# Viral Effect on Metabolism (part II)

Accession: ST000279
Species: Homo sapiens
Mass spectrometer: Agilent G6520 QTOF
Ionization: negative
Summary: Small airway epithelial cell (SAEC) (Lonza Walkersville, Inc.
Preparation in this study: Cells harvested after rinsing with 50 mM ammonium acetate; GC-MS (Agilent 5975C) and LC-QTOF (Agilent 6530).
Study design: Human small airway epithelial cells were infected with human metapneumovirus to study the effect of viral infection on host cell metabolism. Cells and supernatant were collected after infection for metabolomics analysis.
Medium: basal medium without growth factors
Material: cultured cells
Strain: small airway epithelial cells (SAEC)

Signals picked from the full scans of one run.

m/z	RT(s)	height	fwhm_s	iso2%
225.185	244	3.1e3	17	-
265.148	244	1.8e3	52	-
272.107	244	1.7e3	21	-
243.064	244	1.1e3	7	-
255.376	244	1.1e3	23	-
346.129	245	2.1e3	41	-
516.148	245	2.0e3	53	-
315.253	245	1.9e3	51	-
205.054	245	1.9e3	113	-
220.065	246	2.0e3	59	-
394.190	246	1.4e3	16	-
262.073	246	1.4e3	105	-
410.183	247	1.0e3	38	-
183.015	247	1.0e3	8	-
70.067	248	1.7e3	42	-
243.067	248	1.3e3	8	-
279.229	248	1.1e3	13	-
498.145	248	1.1e3	12	-
290.037	249	1.6e3	36	-
540.164	249	1.3e3	13	-
201.036	249	1.3e3	16	-
274.054	249	1.1e3	37	-
518.131	250	2.6e3	47	-
481.250	250	2.1e3	8	-
229.145	250	1.7e3	15	-
223.168	250	1.0e3	30	-
132.997	251	1.5e3	33	-
212.068	252	1.8e3	21	-
394.193	252	1.4e3	28	-
415.041	252	1.2e3	20	-
431.311	252	1.2e3	19	-
367.108	252	1.1e3	12	-
125.011	253	1.2e3	47	-
420.137	253	9.9e2	34	-
620.238	254	2.4e3	46	-
497.147	254	1.6e3	50	-
334.144	254	1.0e3	26	-
282.253	254	9.9e2	6	-
504.166	255	1.3e3	69	-
201.040	255	1.1e3	4	-
